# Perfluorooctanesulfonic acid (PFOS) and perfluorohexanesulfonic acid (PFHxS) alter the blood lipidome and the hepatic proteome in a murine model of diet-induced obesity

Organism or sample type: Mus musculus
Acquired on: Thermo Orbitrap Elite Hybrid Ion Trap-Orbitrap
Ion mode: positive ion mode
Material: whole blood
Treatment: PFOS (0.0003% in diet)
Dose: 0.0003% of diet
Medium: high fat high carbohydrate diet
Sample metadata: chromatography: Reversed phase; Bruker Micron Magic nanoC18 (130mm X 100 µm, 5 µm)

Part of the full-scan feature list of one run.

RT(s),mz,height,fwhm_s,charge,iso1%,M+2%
34,397.275,4.8e4,21,-,-,-
34,379.173,4.7e4,21,-,-,-
34,359.057,4.4e4,17,-,-,-
34,383.204,4.3e4,21,-,-,-
34,423.199,3.7e4,21,-,-,-
34,407.205,3.5e4,17,-,-,-
34,383.296,3.4e4,21,-,-,-
34,399.199,3.1e4,26,-,-,-
34,363.141,3.1e4,17,-,-,-
34,395.062,2.9e4,21,-,-,-
34,442.302,2.9e4,17,-,-,-
34,383.168,2.7e4,21,-,-,-
34,371.227,2.7e4,26,-,-,-
34,544.303,2.7e4,21,-,-,-
34,415.253,2.6e4,26,-,-,-
34,493.029,2.6e4,13,-,-,-
34,427.194,2.5e4,21,-,-,-
34,393.189,2.4e4,21,-,-,-
34,546.352,2.4e4,17,-,-,-
34,413.214,2.3e4,17,-,-,-
34,437.215,2.3e4,30,-,-,-
34,395.204,2.3e4,26,-,-,-
34,415.224,2.2e4,17,-,-,-
38,365.194,5.8e4,17,-,-,-
38,363.178,3.9e4,17,-,-,-
38,367.210,3.3e4,13,-,-,-
38,395.295,3.1e4,17,-,-,-
38,425.215,2.9e4,26,-,-,-
38,433.075,2.8e4,17,-,-,-
47,353.070,1.2e6,15,-,-,-
50,413.073,5.1e6,24,1,16,-
50,489.071,1.7e6,20,1,26,17
50,565.070,5.4e5,88,-,-,-
53,855.205,3.1e7,27,1,79,62
53,376.259,2.2e7,20,1,20,2
53,398.241,2.0e7,20,1,17,-
53,815.213,7.8e6,27,1,68,53
53,799.181,9.0e5,67,1,67,48
53,677.176,4.2e5,77,-,-,-
53,589.312,3.1e5,23,-,-,-
56,765.174,1.7e6,42,1,44,19
56,869.221,7.4e5,67,1,84,68
56,611.325,4.4e5,32,-,-,-
56,545.079,2.8e5,27,-,-,-
56,607.115,2.7e5,23,-,-,-
56,587.327,2.7e5,34,-,-,-
56,525.147,2.4e5,16,-,-,-
56,404.202,2.2e5,20,-,-,-
56,530.139,2.0e5,18,-,-,-
60,541.120,1.3e8,27,1,52,31
60,503.108,1.3e8,29,1,48,28
60,519.139,1.1e8,29,1,50,29
60,545.113,3.0e6,29,1,24,11
60,507.100,2.3e6,29,1,24,-
60,523.132,2.2e6,29,1,30,-
60,565.283,1.7e6,87,1,27,-
60,427.089,1.6e6,29,1,18,-
60,521.257,1.5e6,91,-,-,-
60,609.309,1.4e6,95,1,33,-
60,653.335,1.1e6,91,1,35,-
60,360.027,9.5e5,87,-,-,-
60,569.314,6.9e5,88,-,-,-
60,358.992,5.0e5,29,-,-,-
60,695.132,4.7e5,57,-,-,-
60,433.204,4.3e5,84,-,-,-
60,806.567,3.6e5,72,-,-,-
60,457.100,3.4e5,27,-,-,-
60,785.184,2.4e5,27,-,-,-
60,611.356,2.3e5,16,-,-,-
63,536.166,1.9e8,29,1,52,32
63,415.037,4.1e7,29,1,26,17
63,351.091,1.6e7,36,1,4,10
63,741.195,4.2e6,51,1,62,45
63,540.158,3.5e6,29,-,-,-
63,691.137,2.6e6,60,-,-,-
63,352.090,2.1e6,35,-,-,-
63,431.068,1.7e6,32,1,32,20
63,563.089,1.7e6,32,1,34,28
63,753.613,1.3e6,78,1,50,-
63,525.288,9.0e5,59,-,-,-
63,915.172,8.3e5,48,1,79,-
63,531.118,8.1e5,29,-,-,-
63,481.262,8.1e5,80,-,-,-
63,477.231,8.0e5,91,-,-,-
63,437.236,8.0e5,51,-,-,-
63,393.209,7.4e5,53,-,-,-
63,639.088,6.6e5,31,1,37,-
63,419.030,6.2e5,29,-,-,-
63,445.084,5.4e5,27,-,-,-
63,433.047,4.6e5,32,-,-,-
63,399.006,4.3e5,34,-,-,-
63,545.284,3.1e5,27,-,-,-
63,918.170,2.9e5,35,-,-,-
63,567.329,2.6e5,20,-,-,-
63,473.040,2.5e5,23,-,-,-
63,633.338,2.3e5,36,-,-,-
66,758.221,7.8e6,57,-,-,-
66,760.585,4.5e6,76,1,48,11
66,763.176,3.9e6,42,1,63,-
66,786.600,1.7e6,76,1,51,-
